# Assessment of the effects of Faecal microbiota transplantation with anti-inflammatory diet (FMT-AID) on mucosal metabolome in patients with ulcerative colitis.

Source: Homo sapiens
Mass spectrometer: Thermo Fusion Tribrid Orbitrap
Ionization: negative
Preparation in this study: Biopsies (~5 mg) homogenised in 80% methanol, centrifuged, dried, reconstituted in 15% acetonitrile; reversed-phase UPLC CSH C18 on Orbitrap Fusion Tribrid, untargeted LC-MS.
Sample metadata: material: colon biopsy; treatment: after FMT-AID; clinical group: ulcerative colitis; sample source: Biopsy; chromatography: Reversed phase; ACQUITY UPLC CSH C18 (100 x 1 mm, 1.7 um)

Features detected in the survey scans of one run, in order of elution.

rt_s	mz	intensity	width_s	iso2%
159	468.046	1.3e4	49	-
159	209.067	1.2e4	45	-
159	154.051	1.2e4	26	-
161	383.115	1.2e5	24	-
161	241.892	7.0e4	94	-
161	205.933	2.8e4	80	-
161	219.931	2.7e4	97	-
161	264.137	2.3e4	19	-
161	157.087	1.5e4	75	-
161	146.983	1.4e4	94	-
161	297.901	1.4e4	19	-
161	195.904	1.4e4	64	-
161	124.895	1.3e4	82	-
161	283.930	1.2e4	36	-
161	470.060	1.2e4	7	-
162	450.036	1.7e4	54	-
162	182.897	1.5e4	82	-
162	403.022	1.4e4	56	-
162	377.858	1.3e4	75	-
164	418.098	9.0e4	71	-
164	260.917	3.2e4	90	-
164	114.020	3.1e4	374	-
164	297.000	2.1e4	117	-
164	309.110	1.2e4	24	-
166	197.032	1.4e5	26	-
166	449.027	2.5e4	56	-
166	235.945	2.2e4	9	-
166	281.951	2.1e4	9	-
166	102.933	1.6e4	56	-
166	126.020	1.5e4	73	-
166	208.974	1.1e4	16	-
168	173.926	2.1e5	106	-
168	157.012	7.1e4	113	-
168	486.085	1.4e4	61	-
168	112.040	1.1e4	73	-
169	174.926	2.4e4	97	-
169	187.874	1.9e4	35	-
169	419.101	1.3e4	66	-
169	187.073	1.2e4	12	-
171	338.067	1.7e4	35	-
